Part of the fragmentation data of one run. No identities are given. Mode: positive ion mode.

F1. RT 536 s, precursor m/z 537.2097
129.9873;23 158.9564;30 174.1216;27 198.9556;25 199.0089;24
216.9143;35 226.9561;18 266.1904;31 267.0906;21 269.0164;34
290.2054;45 305.0302;30 307.9989;20 312.3313;25 319.9394;21
357.1569;16 369.2133;26 373.2098;34 423.1418;34 423.2654;21
425.2201;28 451.0376;28 460.4230;26 467.5524;24 481.2548;37
498.2911;26 520.5208;26 532.1411;16 534.3150;18 534.3623;23
535.2078;28 535.3138;40 535.3907;100 535.4558;34 535.5532;26

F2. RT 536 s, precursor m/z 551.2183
129.9918;60 133.0778;36 146.0460;49 163.1211;41 186.0859;65
193.0044;59 226.9621;47 237.0841;42 255.1881;56 296.3198;42
296.3438;100 298.3137;44 298.3456;96 299.3562;59 313.1725;42
325.1394;38 353.2783;47 364.1606;53 369.2042;86 379.9145;36
382.0938;53 414.2801;56 461.0125;59 469.3271;51 471.3515;49
480.3776;53 481.2538;60 493.2614;62 518.8149;46 545.9805;44
548.4014;49 548.6205;40 549.0261;37 549.3433;41 549.4366;46
549.4926;46

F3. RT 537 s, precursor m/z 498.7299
129.9691;34 141.8174;45 156.1360;35 158.9603;100 159.9667;31
164.9436;30 170.0876;44 197.8972;4 226.9484;87 233.1473;31
307.2083;4 352.3923;27 369.0765;43 371.1633;25 389.6942;23
390.9603;13 416.2268;31 453.3315;32 456.2643;40 456.3366;21
466.3181;31 469.6937;4 495.4120;29 495.5670;22 496.3781;27
496.5688;26 496.8305;33 497.2210;9

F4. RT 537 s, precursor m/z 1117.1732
116.0536;17 118.0573;5 128.1444;9 129.1513;5 171.9851;8
172.1159;66 173.1182;9 208.0719;8 215.0249;5 243.9434;6
284.0407;5 286.0349;8 287.0344;5 288.0339;6 301.0804;5
311.6844;5 338.9680;5 339.9947;7 347.1440;5 362.9176;6
372.1571;5 382.0705;6 390.9092;5 416.9459;5 419.8607;5
437.1835;5 447.9077;9 462.2056;5 471.1037;100 472.1065;29
472.9646;5 473.1035;72 474.1087;16 489.9121;7 573.8584;6
1113.7732;7

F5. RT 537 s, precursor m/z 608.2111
158.0997;20 185.1861;21 191.1373;20 216.1037;24 227.0886;20
250.1806;21 267.0164;21 270.9890;21 283.2720;57 299.0278;21
299.0516;42 301.0227;25 313.1697;21 315.0570;27 317.0536;74
320.0469;21 333.0658;31 334.0732;35 335.0677;28 336.0746;39
388.0977;21 400.9849;24 448.3965;21 469.3210;29 537.3893;21
541.3412;20 558.2529;22 564.2828;26 565.2599;100 566.2772;24
600.5380;22 605.0433;22 605.3272;24 605.4261;31 605.5297;32
606.4296;38

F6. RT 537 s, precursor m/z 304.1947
134.0949;37 136.0262;18 138.1421;35 151.9888;22 171.1071;33
212.2403;100 212.2647;34 213.2386;52 214.2439;22 286.1451;22
287.1492;17 291.1826;15

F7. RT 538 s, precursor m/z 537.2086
129.9854;62 136.0170;31 158.9593;28 184.8801;25 189.0492;34
226.9476;20 232.9079;20 265.9573;23 276.1110;25 287.1492;22
311.0670;34 329.1618;25 335.0520;34 346.1666;21 369.1825;24
369.2274;23 370.2062;19 371.2025;23 389.3181;31 421.2413;23
423.2534;21 423.2862;33 436.1582;39 441.2348;21 456.9161;31
458.7729;31 461.6891;21 469.1165;31 471.2575;24 497.4042;30
503.3387;30 505.3187;31 534.3853;27 535.3427;21 535.3946;100

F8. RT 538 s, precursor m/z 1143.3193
134.9999;24 219.1774;100 226.9543;62 228.9398;29 282.0491;29
294.9312;24 297.0919;25 335.1905;27 350.1625;23 359.0409;27
362.9240;29 365.1801;23 417.7275;26 429.1083;23 430.9123;30
447.0868;39 447.9078;32 465.2368;27 469.3498;28 482.2869;29
483.2533;38 498.9012;27 541.8276;24 568.9258;30 647.3710;27
662.5648;29 689.1325;30 699.4478;24 736.8759;25 745.7791;32
844.5211;24 852.1520;27 879.4942;24 1019.4321;25 1081.9576;24
1084.8204;30

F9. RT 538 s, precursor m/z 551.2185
108.0836;35 127.1083;34 147.0052;42 155.1457;22 177.0546;39
180.1079;32 186.0891;23 227.1546;26 241.8925;34 283.2604;23
296.3342;23 298.3439;100 299.3293;40 313.1838;30 336.2882;23
343.8192;23 346.2481;25 365.1953;22 369.1940;28 370.2062;32
376.1965;23 403.8196;25 417.2802;35 437.9765;31 468.8627;28
481.2671;51 482.2563;29 484.7596;23 492.7632;24 497.7949;41
498.2923;22 507.3116;25 513.1198;23 539.8512;27 549.3624;27
549.4659;35

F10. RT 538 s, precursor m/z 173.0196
125.8682;41 128.0649;30 129.0679;32 130.0625;33 131.0745;26
141.0509;40 142.0644;45 143.0624;23 144.0855;39 145.0769;29
146.0824;29 154.0667;27 156.0809;30 157.0982;30 159.0926;100
160.1029;13 170.0932;36

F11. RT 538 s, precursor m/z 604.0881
109.0251;22 142.1261;27 144.9349;20 180.9797;23 191.1409;27
197.9887;23 221.9770;22 262.9505;20 274.1500;21 299.0320;27
303.3370;25 310.3163;24 315.0524;53 316.0630;35 316.9745;21
317.0476;21 320.1609;24 333.0668;100 336.0638;36 347.2821;22
362.9206;20 425.1513;28 461.3171;23 471.0847;25 477.2953;24
512.3627;24 537.3897;22 538.3862;24 563.2745;49 564.2682;55
565.2717;37 566.2734;41 572.4018;29 580.3287;20 601.5529;24
602.0411;23

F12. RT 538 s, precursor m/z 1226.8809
158.9844;35 223.0725;25 226.9510;65 229.9106;31 265.9570;28
282.0606;35 300.0563;32 301.0984;29 301.8898;26 357.0562;29
380.9052;26 385.1861;29 394.8828;25 411.1637;26 429.0959;33
431.1143;31 447.0868;31 464.1385;31 498.8878;30 499.9019;26
515.9008;35 551.3284;28 576.3273;28 577.3350;64 578.3478;29
579.3394;29 604.3287;33 624.8387;28 652.8770;26 702.9894;27
711.3699;27 750.4996;25 787.8038;34 996.6776;38 1048.0543;25
1225.2668;100

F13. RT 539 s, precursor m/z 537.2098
96.1208;59 129.9847;57 147.8727;36 158.9591;53 174.1297;55
196.1167;49 230.1458;49 254.8421;51 265.9668;62 269.1800;47
274.8026;45 278.0023;42 281.2906;59 281.8082;46 304.9438;62
311.1370;53 321.2227;50 329.1724;42 346.0182;53 355.0880;41
369.1841;55 369.2050;100 371.1754;60 386.1825;37 422.9010;45
423.2576;68 425.2248;43 426.7899;43 455.1646;60 469.3494;38
470.3546;75 488.3107;41 517.3207;45 534.3384;47 535.3008;46
535.3947;59

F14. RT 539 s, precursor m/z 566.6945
108.9605;29 122.0964;21 158.9650;43 161.9010;29 217.0143;21
226.9521;85 255.8694;25 315.0601;20 315.7211;20 335.2157;17
371.1946;20 371.2329;20 396.4501;14 407.2902;19 427.6579;24
438.9805;19 481.2424;28 522.3486;25 532.8584;22 545.8651;19
562.8042;15 562.8561;16 563.3750;100 563.4229;34 563.8605;54
564.3896;22 564.4485;19 564.4968;20 564.6124;21 564.9120;19

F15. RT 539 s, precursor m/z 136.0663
106.0632;59 107.0741;24 118.0618;30 120.0829;100 134.0694;59

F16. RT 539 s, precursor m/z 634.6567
156.9431;20 158.9652;100 212.1021;19 226.9500;78 227.9530;17
252.8792;16 253.1019;17 254.1119;19 270.0984;21 277.3490;16
281.2405;16 283.2549;19 287.1523;16 294.9549;20 310.2985;20
311.2968;15 322.9229;18 326.2971;20 357.2289;25 359.8708;15
418.2358;26 430.9198;20 475.2968;16 521.2958;20 522.4064;20
531.3788;18 557.2136;16 569.3151;19 578.3880;21 585.3444;28
598.3982;19 599.8987;41 631.4304;23 631.5324;15 632.4412;29

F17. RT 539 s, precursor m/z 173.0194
116.0661;60 128.0974;66 129.0678;34 130.0782;44 131.0610;54
144.0663;56 145.0748;65 153.0677;37 156.0815;76 157.0952;67
158.0846;51 158.1021;33 159.0862;100 160.0997;60 160.9300;15
170.0827;46 170.1035;59 171.1121;38

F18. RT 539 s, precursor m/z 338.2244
100.0727;50 108.0835;39 108.8920;5 121.0978;37 128.1087;38
142.1211;100 224.1165;49 238.2534;27 322.3259;29

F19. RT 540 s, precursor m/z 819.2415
99.9913;44 110.8740;39 122.9909;36 135.0090;41 145.0689;34
175.1186;37 198.1594;36 203.1040;38 205.0516;64 206.8309;44
213.0992;34 231.1029;65 237.1457;35 259.0993;54 268.9482;33
270.1605;37 287.0894;43 305.1039;100 306.1003;39 311.9239;40
358.3169;35 476.2866;36 536.2866;37 539.4901;35 546.2046;34
557.6177;38 619.3479;35 647.3629;35 648.3754;59 650.3718;47
660.4501;48 737.5074;41 759.5031;78 816.4310;35 816.5635;63
817.5626;60

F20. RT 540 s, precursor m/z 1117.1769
116.0535;18 129.1470;7 135.0021;7 158.9728;7 171.8993;5
172.1153;49 173.1166;12 181.0545;6 226.9509;12 242.8125;7
266.9707;5 268.0232;11 286.0386;16 288.0394;6 302.2077;6
309.9165;5 362.9182;5 412.2416;5 430.8975;8 447.1959;8
447.8821;9 469.9360;5 471.1051;100 472.1054;28 473.0994;69
474.1067;6 475.1098;8 478.1344;5 484.9651;7 586.4476;6
608.4225;8 644.8915;5 747.5351;6 816.4651;6 923.0540;7
1114.6581;5

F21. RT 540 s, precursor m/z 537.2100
129.9879;56 156.0395;57 171.0603;43 184.8911;45 204.9977;51
215.0255;56 226.9570;46 267.2671;45 283.2873;51 283.3141;60
299.1780;56 312.3357;41 329.1388;57 329.3065;48 354.2002;48
369.2080;77 370.1950;100 371.1529;46 371.2258;77 394.9106;50
411.4223;59 423.2618;41 430.5114;56 446.3215;46 481.2518;54
499.3239;51 504.2145;60 529.8313;56 530.0054;49 530.6608;43
535.3309;48 535.3886;52

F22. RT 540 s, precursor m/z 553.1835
122.0944;25 129.9893;37 158.9678;32 186.0865;19 216.9267;23
226.9508;21 265.9672;18 273.7614;20 281.7686;28 298.3490;27
299.3472;18 311.2972;22 313.1792;42 369.1948;16 370.2015;23
371.1913;19 411.3173;19 454.4946;36 461.2703;26 490.2616;22
523.3050;30 530.5004;19 550.4137;20 550.6328;67 551.2919;18
551.4075;100 551.6270;46

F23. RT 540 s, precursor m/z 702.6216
158.9630;29 226.8968;23 226.9488;100 227.9515;23 259.9867;20
280.1572;16 304.1801;15 345.1582;22 346.1631;15 348.1062;14
362.9265;16 381.8966;16 401.2242;15 429.3972;16 430.9142;21
449.2570;18 449.2907;17 459.3149;29 463.2473;20 466.1046;18
487.3179;20 524.8450;14 528.8376;18 533.1165;17 633.4577;17
633.5255;17 646.4622;18 669.9489;16 670.4534;21 670.5038;18
672.4495;22 698.9745;16 699.4745;18 699.6166;16 699.9694;19
700.4935;18

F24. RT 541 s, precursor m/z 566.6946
129.9831;20 142.9459;41 153.9236;25 158.9393;27 158.9671;77
159.9621;38 169.0515;26 176.9726;32 202.8207;30 222.9033;21
225.8816;20 226.9527;100 227.9597;28 239.1455;25 267.2736;23
283.2873;17 292.9148;33 295.0920;22 328.8876;14 337.1978;20
343.2292;17 371.2220;16 422.4883;26 469.3199;23 472.3083;22
474.8767;15 501.4787;24 524.1795;20 525.3740;11 532.3310;18
563.3781;72 564.3217;14 564.3829;45 564.5108;16 564.7378;23
565.0966;23

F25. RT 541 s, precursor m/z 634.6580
122.1010;17 129.9899;15 158.9660;35 167.9277;18 199.1330;17
220.9259;30 226.9549;100 228.9594;17 233.9540;20 235.1153;19
252.8701;13 252.9144;21 294.9382;24 295.1844;14 309.2835;19
310.2990;17 311.2884;18 328.3212;21 335.1178;17 409.1888;17
409.2734;18 418.2567;25 419.0182;21 430.9204;15 455.2120;18
499.3728;17 520.7903;16 521.3014;18 524.3071;18 563.3710;18
564.3831;16 577.4128;14 589.3970;18 598.3968;17 632.4515;19
633.0447;23

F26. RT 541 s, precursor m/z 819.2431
108.9048;26 169.0955;23 173.1046;30 194.0709;25 213.0857;25
226.9544;38 231.1060;41 237.1185;24 241.0792;40 247.0841;24
263.0959;25 276.9286;23 277.1096;63 287.0941;42 305.0959;56
305.1841;28 317.1519;46 323.1082;53 338.1487;25 379.1627;34
380.1910;24 391.8277;23 431.8587;25 447.3312;26 532.3264;23
535.2591;36 588.3616;26 644.4020;34 703.3962;29 705.4457;28
707.5195;24 760.4980;34 790.5215;26 816.5537;100 817.5300;24
817.5753;39

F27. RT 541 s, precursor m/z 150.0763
106.0634;69 120.0824;100 121.0898;68 130.8536;27 132.0814;44
133.0759;49 135.1085;69

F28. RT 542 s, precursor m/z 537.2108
120.9645;43 129.9913;100 172.2155;46 190.0688;58 202.0081;41
216.0892;42 226.9628;53 258.0968;47 275.1167;46 290.3115;45
309.0417;46 311.1340;41 322.1299;51 357.1694;55 362.2502;49
369.2028;60 370.2163;54 432.8811;63 438.1393;42 446.8810;47
464.3576;45 466.2289;46 471.3342;52 478.3007;49 493.7361;47
511.4986;59 522.2358;46 534.3121;48 535.4030;40

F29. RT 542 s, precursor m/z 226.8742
102.9627;39 156.0793;37 165.1513;36 169.0748;38 182.0983;44
184.1115;64 185.1050;38 196.1173;33 197.1040;79 198.1205;39
200.1060;21 209.0440;50 209.1111;100 212.1262;43 216.0863;47
225.1375;36

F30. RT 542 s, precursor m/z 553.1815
106.9507;13 116.0980;15 170.0986;23 181.0629;23 199.1724;18
216.9297;16 226.9538;18 236.1694;14 268.3061;20 270.2853;19
283.0128;15 283.2640;14 297.3323;17 298.3496;31 300.3463;18
313.1764;23 314.1922;18 315.2338;12 357.1355;18 369.2154;15
423.1228;24 502.2993;24 519.8053;27 521.8038;19 546.1404;14
550.3531;12 550.6239;100 551.3422;16 551.3734;29 551.4105;37
551.6369;40

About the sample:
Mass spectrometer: maXis
Preparation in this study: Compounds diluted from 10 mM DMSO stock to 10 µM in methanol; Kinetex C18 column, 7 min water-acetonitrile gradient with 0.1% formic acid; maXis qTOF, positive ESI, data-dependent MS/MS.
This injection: run type: standard; material: natural product library compound MLS001141399; method: Bruker maXis qTOF, positive ESI, C18 reversed phase LC-MS/MS
Data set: NIH Natural Products Library
MassIVE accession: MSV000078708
